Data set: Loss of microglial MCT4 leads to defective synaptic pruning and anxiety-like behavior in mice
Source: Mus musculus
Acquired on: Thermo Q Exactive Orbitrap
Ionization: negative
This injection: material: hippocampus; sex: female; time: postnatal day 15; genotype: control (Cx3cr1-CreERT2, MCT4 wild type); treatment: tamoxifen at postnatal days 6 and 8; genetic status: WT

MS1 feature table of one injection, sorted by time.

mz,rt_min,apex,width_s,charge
418.032,0.57,3.6e4,2,-
150.888,0.57,3.0e4,2,-
335.003,0.57,2.6e4,2,-
222.968,0.57,2.3e4,2,-
165.039,0.57,9.8e4,2,-
378.012,0.57,9.7e4,1,-
279.083,0.57,8.5e4,2,-
105.018,0.57,7.8e4,2,-
333.049,0.57,7.7e4,2,-
208.985,0.57,7.6e4,1,-
153.867,0.57,7.3e4,1,-
290.088,0.57,7.1e4,2,-
434.097,0.57,7.0e4,1,-
560.139,0.57,6.8e4,2,-
226.995,0.57,6.1e4,3,-
519.030,0.57,6.0e4,1,-
112.953,0.57,5.9e4,2,-
163.839,0.57,5.8e4,1,-
425.080,0.57,5.8e4,2,-
245.971,0.57,5.6e4,2,-
152.994,0.57,5.4e4,2,-
187.041,0.57,5.2e4,1,-
263.070,0.57,4.8e4,2,-
287.052,0.57,4.6e4,2,-
129.031,0.57,4.6e4,3,-
229.082,0.57,4.5e4,2,-
223.926,0.57,4.1e4,4,-
464.047,0.57,4.0e4,2,-
301.065,0.57,3.2e4,3,-
300.039,0.57,3.0e4,2,-
95.951,0.57,2.9e4,2,-
246.073,0.57,2.7e4,2,-
254.078,0.57,2.6e4,5,-
323.077,0.58,9.6e4,4,-
100.998,0.58,9.2e4,3,-
187.000,0.58,7.4e4,3,-
116.034,0.58,7.3e4,3,-
152.001,0.58,7.0e4,2,-
98.965,0.58,6.8e4,3,-
175.987,0.58,6.7e4,2,-
189.039,0.58,6.4e4,2,-
489.142,0.58,6.4e4,2,-
173.056,0.58,6.4e4,2,-
242.991,0.58,6.3e4,1,-
231.098,0.58,6.1e4,1,-
142.015,0.58,5.9e4,3,-
219.969,0.58,5.7e4,4,-
84.007,0.58,5.7e4,8,-
694.100,0.58,5.1e4,2,-
199.037,0.58,5.1e4,2,-
203.066,0.58,5.0e4,2,-
217.082,0.58,4.9e4,3,-
587.119,0.58,4.6e4,2,-
185.011,0.58,4.2e4,1,-
76.519,0.58,4.1e4,2,-
449.117,0.58,3.9e4,2,-
80.915,0.58,3.2e4,2,-
239.937,0.58,3.2e4,3,-
240.936,0.58,2.8e4,2,-
751.116,0.58,9.5e4,2,-
182.058,0.58,8.3e4,4,-
445.981,0.58,7.6e4,2,-
522.087,0.58,7.3e4,1,-
627.098,0.58,6.7e4,2,-
655.162,0.58,6.5e4,2,-
521.103,0.58,6.4e4,2,-
86.514,0.58,5.3e4,1,-
100.002,0.58,4.2e4,5,-
670.139,0.58,3.6e4,1,-
432.075,0.58,3.2e4,2,-
670.090,0.58,3.1e4,3,-
141.007,0.58,3.0e4,2,-
122.984,0.59,4.7e4,4,-
396.055,0.59,3.6e4,2,-
247.013,0.59,2.8e4,3,-
469.076,0.59,2.0e4,3,-
466.014,0.59,3.1e4,3,-
140.985,0.59,2.2e4,3,-
607.032,0.59,1.6e4,2,-
586.095,0.60,7.3e4,1,-
361.996,0.60,3.0e4,4,-
143.070,0.60,2.3e4,3,-
154.927,0.61,5.7e4,4,-
156.924,0.61,2.7e4,2,-
161.893,0.61,1.8e4,2,-
217.988,0.61,1.7e4,2,-
328.058,0.61,8.3e4,3,-
259.970,0.61,6.6e4,4,-
197.969,0.61,4.8e4,3,-
137.034,0.61,3.7e4,3,-
244.013,0.61,3.6e4,5,-
170.892,0.61,3.6e4,2,-
156.894,0.61,3.5e4,2,-
281.969,0.61,2.8e4,2,-
357.947,0.61,2.3e4,2,-
191.066,0.61,2.2e4,2,-
356.029,0.61,2.2e4,2,-
120.055,0.61,1.8e4,3,-
199.966,0.61,1.7e4,2,-
73.039,0.61,1.1e4,2,-
90.970,0.62,9.4e4,1,-
160.976,0.62,8.4e4,1,-
536.066,0.62,7.0e4,3,-
194.937,0.62,5.3e4,1,-
244.059,0.62,4.9e4,2,-
202.002,0.62,4.4e4,2,-
229.998,0.62,3.1e4,2,-
254.958,0.62,3.1e4,2,-
368.037,0.62,2.8e4,2,-
177.967,0.62,2.5e4,2,-
150.947,0.62,2.5e4,2,-
84.989,0.62,1.9e4,2,-
164.894,0.62,1.7e4,3,-
115.039,0.63,7.6e4,2,-
252.066,0.63,4.3e4,1,-
193.962,0.63,4.0e4,1,-
201.025,0.63,2.6e4,2,-
95.979,0.63,2.6e4,3,-
113.034,0.63,8.9e4,6,-
266.088,0.63,8.1e4,2,-
265.026,0.63,7.6e4,2,-
155.045,0.63,5.4e4,3,-
472.053,0.63,3.6e4,3,-
223.932,0.64,9.3e4,2,-
221.029,0.64,8.9e4,2,-
217.029,0.64,8.4e4,1,-
72.007,0.64,7.8e4,5,-
346.073,0.64,7.8e4,1,-
282.119,0.64,7.5e4,2,-
284.098,0.64,7.0e4,2,-
250.020,0.64,6.5e4,2,-
474.009,0.64,4.7e4,1,-
431.951,0.64,4.1e4,1,-
80.963,0.64,3.9e4,2,-
280.103,0.64,3.9e4,2,-
307.114,0.64,3.6e4,2,-
206.009,0.64,3.5e4,2,-
125.997,0.64,6.7e4,2,-
506.124,0.64,6.4e4,1,-
112.984,0.64,5.8e4,2,-
139.050,0.64,4.3e4,1,-
169.061,0.64,1.9e4,6,-
128.006,0.65,8.3e4,2,-
121.990,0.65,6.0e4,2,-
302.101,0.65,6.0e4,2,-
122.035,0.65,5.6e4,5,-
272.999,0.65,5.5e4,2,-
466.123,0.65,4.9e4,2,-
402.164,0.65,4.3e4,1,-
299.103,0.65,4.0e4,1,-
150.022,0.65,4.0e4,2,-
254.033,0.65,3.5e4,2,-
101.070,0.65,3.2e4,2,-
146.081,0.65,8.8e4,1,-
113.023,0.65,8.4e4,2,-
220.118,0.65,7.3e4,1,-
298.113,0.65,6.5e4,3,-
143.034,0.65,5.9e4,2,-
93.971,0.65,3.9e4,2,-
898.313,0.66,8.9e4,1,-
387.164,0.66,7.3e4,1,-
291.167,0.66,6.1e4,1,-
149.044,0.66,5.1e4,2,-
97.027,0.66,3.9e4,2,-
385.146,0.66,3.3e4,1,-
484.122,0.66,8.3e4,2,-
89.036,0.66,7.8e4,2,-
131.034,0.66,3.6e4,3,-
139.983,0.66,3.5e4,1,-
527.165,0.66,3.0e4,2,-
430.147,0.66,2.9e4,1,-
354.061,0.66,2.8e4,5,-
490.177,0.66,2.1e4,1,-
359.099,0.66,1.6e4,1,-
359.108,0.67,5.4e4,2,-
137.034,0.67,5.4e4,2,-
212.064,0.67,3.9e4,4,-
166.038,0.67,3.2e4,3,-
73.039,0.67,1.5e4,1,-
350.113,0.68,4.5e4,2,-
228.030,0.68,3.9e4,3,-
424.092,0.68,3.8e4,2,-
418.038,0.68,3.4e4,2,-
299.078,0.68,3.2e4,2,-
293.023,0.68,3.1e4,2,-
209.066,0.68,3.1e4,2,-
198.049,0.68,2.5e4,3,-
136.050,0.68,2.4e4,2,-
246.003,0.68,1.8e4,3,-
445.147,0.68,1.6e4,1,-
222.098,0.68,5.3e4,1,-
214.014,0.68,1.9e4,2,-
164.894,0.68,1.8e4,5,-
100.002,0.68,1.8e4,6,-
353.044,0.68,1.7e4,2,-
161.893,0.68,1.5e4,5,-
298.023,0.69,9.5e4,2,-
175.024,0.69,9.5e4,2,-
334.045,0.69,9.2e4,2,-
368.076,0.69,8.0e4,1,-
401.057,0.69,7.2e4,1,-
338.074,0.69,5.9e4,1,-
168.077,0.69,4.8e4,2,-
348.060,0.69,4.0e4,2,-
215.114,0.69,3.8e4,1,-
336.104,0.69,3.3e4,2,-
346.088,0.69,2.9e4,1,-
253.092,0.69,2.3e4,3,-
190.053,0.69,9.1e4,1,-
365.050,0.69,9.0e4,1,-
332.038,0.69,9.0e4,2,-
131.070,0.69,8.9e4,1,-
101.059,0.69,8.9e4,3,-
127.002,0.69,8.2e4,1,-
217.119,0.69,6.3e4,1,-
303.083,0.69,6.2e4,2,-
187.108,0.69,6.2e4,1,-
223.045,0.69,6.1e4,2,-
72.016,0.69,5.8e4,2,-
177.039,0.69,5.7e4,2,-
272.934,0.69,5.5e4,2,-
326.060,0.69,5.1e4,2,-
320.005,0.69,4.7e4,2,-
68.997,0.69,4.1e4,2,-
171.101,0.69,3.8e4,2,-
210.982,0.69,3.6e4,2,-
67.017,0.69,3.3e4,2,-
308.955,0.69,2.9e4,2,-
255.012,0.69,2.9e4,5,-
420.125,0.69,2.5e4,1,-
405.047,0.69,2.4e4,1,-
265.056,0.69,2.4e4,2,-
303.012,0.69,2.3e4,2,-
341.039,0.69,2.3e4,2,-
303.050,0.69,2.2e4,2,-
172.072,0.69,2.2e4,3,-
236.004,0.69,2.1e4,4,-
288.083,0.69,1.9e4,2,-
369.007,0.69,1.8e4,2,-
94.028,0.69,1.7e4,3,-
141.091,0.69,1.2e4,4,-
326.110,0.70,7.7e4,2,-
243.966,0.70,4.9e4,5,-
130.943,0.70,3.9e4,4,-
312.095,0.70,3.4e4,2,-
197.975,0.70,2.7e4,4,-
229.011,0.70,2.1e4,5,-
287.008,0.70,1.8e4,3,-
239.985,0.70,1.6e4,4,-
96.965,0.70,1.5e4,3,-
205.921,0.70,1.4e4,2,-
199.169,0.70,1.3e4,6,-
181.965,0.70,1.3e4,2,-
136.890,0.71,6.7e4,4,-
186.019,0.71,6.1e4,4,-
194.945,0.71,3.9e4,3,-
237.988,0.71,2.6e4,3,-
176.935,0.71,2.4e4,3,-
135.893,0.71,2.1e4,3,-
96.976,0.71,1.9e4,4,-
271.998,0.71,1.7e4,5,-
299.097,0.71,1.6e4,3,-
293.063,0.71,1.4e4,3,-
174.946,0.71,2.4e4,4,-
196.894,0.72,2.4e4,3,-
168.948,0.72,2.2e4,3,-
201.019,0.72,1.6e4,2,-
104.986,0.73,8.9e4,2,-
146.996,0.73,5.2e4,3,-
152.926,0.73,4.6e4,2,-
270.003,0.73,4.5e4,5,-
118.965,0.73,4.5e4,4,-
189.007,0.73,4.1e4,4,-
76.968,0.73,3.6e4,6,-
95.979,0.73,3.4e4,6,-
194.906,0.73,3.2e4,3,-
193.962,0.73,3.1e4,5,-
172.957,0.73,2.7e4,5,-
146.960,0.73,2.6e4,3,-
90.932,0.73,2.6e4,2,-
194.937,0.73,2.3e4,3,-
192.964,0.73,2.1e4,5,-
91.930,0.73,1.6e4,2,-
202.003,0.73,1.4e4,2,-
255.987,0.73,1.4e4,2,-
210.921,0.73,1.3e4,2,-
168.910,0.73,1.1e4,2,-
167.043,0.74,9.6e4,3,-
160.976,0.74,9.2e4,4,-
168.027,0.74,9.2e4,2,-
194.989,0.74,6.2e4,7,-
118.950,0.74,5.8e4,2,-
108.995,0.74,4.4e4,4,-
163.999,0.74,4.3e4,2,-
188.971,0.74,3.8e4,4,-
176.043,0.74,3.6e4,2,-
136.961,0.74,2.9e4,2,-
177.967,0.74,2.5e4,7,-
221.957,0.74,2.3e4,6,-
196.022,0.74,2.2e4,1,-
154.011,0.74,2.1e4,1,-
218.006,0.74,2.1e4,7,-
201.024,0.74,1.8e4,6,-
207.989,0.74,1.5e4,3,-
178.014,0.74,1.1e4,2,-
213.001,0.74,8.5e3,2,-
134.972,0.75,6.9e4,2,-
131.081,0.75,5.4e4,9,-
115.000,0.75,4.7e4,2,-
71.010,0.75,4.3e4,2,-
270.942,0.75,4.1e4,2,-
164.956,0.75,4.1e4,2,-
200.954,0.75,3.9e4,2,-
192.949,0.75,3.8e4,2,-
216.928,0.75,3.0e4,2,-
185.090,0.75,2.5e4,2,-
222.014,0.75,2.3e4,4,-
182.988,0.75,2.2e4,2,-
240.996,0.75,1.1e4,2,-
266.004,0.75,8.6e3,3,-
234.923,0.76,9.1e4,1,-
222.902,0.76,7.4e4,1,-
236.918,0.76,6.6e4,2,-
178.972,0.76,6.5e4,4,-
162.967,0.76,6.0e4,2,-
218.949,0.76,5.9e4,2,-
286.916,0.76,5.7e4,2,-
152.977,0.76,5.4e4,2,-
316.927,0.76,3.8e4,2,-
299.006,0.76,2.9e4,3,-
168.951,0.76,2.7e4,2,-
256.996,0.76,1.9e4,2,-
182.967,0.76,8.7e4,3,-
344.958,0.76,8.0e4,3,-
346.916,0.76,8.0e4,3,-
330.942,0.76,7.4e4,2,-
213.085,0.76,5.7e4,3,-
248.996,0.76,5.6e4,3,-
302.948,0.76,4.7e4,2,-
250.897,0.76,4.6e4,2,-
332.901,0.76,4.2e4,2,-
304.906,0.76,4.2e4,2,-
318.921,0.76,4.2e4,2,-
345.015,0.76,3.6e4,3,-
250.955,0.76,3.3e4,2,-
414.904,0.76,3.1e4,1,-
331.000,0.76,3.0e4,2,-
412.945,0.76,2.9e4,2,-
332.959,0.76,2.7e4,2,-
240.973,0.76,2.5e4,6,-
229.059,0.76,2.5e4,6,-
430.935,0.76,2.5e4,2,-
328.984,0.76,2.3e4,3,-
400.924,0.76,2.2e4,2,-
348.875,0.76,2.1e4,2,-
416.899,0.76,1.8e4,2,-
298.931,0.76,1.7e4,3,-
198.074,0.76,1.1e4,2,-
263.012,0.77,8.7e4,3,-
264.971,0.77,8.6e4,3,-
346.974,0.77,6.8e4,3,-
444.950,0.77,4.7e4,3,-
428.919,0.77,4.4e4,2,-
442.935,0.77,4.4e4,3,-
444.893,0.77,3.7e4,3,-
348.932,0.77,3.2e4,3,-
510.922,0.77,2.6e4,3,-
426.961,0.77,2.5e4,2,-
512.881,0.77,2.5e4,3,-
280.927,0.77,2.1e4,6,-
428.977,0.77,2.0e4,2,-
360.989,0.78,9.5e4,3,-
458.966,0.78,8.0e4,3,-
280.944,0.78,7.8e4,6,-
227.101,0.78,7.6e4,4,-
376.906,0.78,6.3e4,6,-
276.992,0.78,4.0e4,4,-
116.977,0.78,3.4e4,8,-
442.992,0.78,3.4e4,3,-
608.899,0.78,3.1e4,2,-
373.010,0.78,3.1e4,3,-
524.938,0.78,3.1e4,2,-
610.857,0.78,1.9e4,4,-
462.922,0.78,1.7e4,3,-
596.880,0.78,1.6e4,2,-
606.941,0.78,1.5e4,2,-
364.945,0.78,1.4e4,4,-
626.872,0.78,1.3e4,2,-
308.939,0.78,8.5e4,4,-
292.966,0.78,7.9e4,3,-
378.922,0.78,7.8e4,5,-
390.943,0.78,7.4e4,4,-
460.925,0.78,6.2e4,4,-
137.995,0.78,5.8e4,7,-
387.026,0.78,5.5e4,3,-
556.886,0.78,5.3e4,4,-
485.003,0.78,5.2e4,3,-
540.912,0.78,4.8e4,3,-
458.909,0.78,4.3e4,4,-
243.075,0.78,4.3e4,4,-
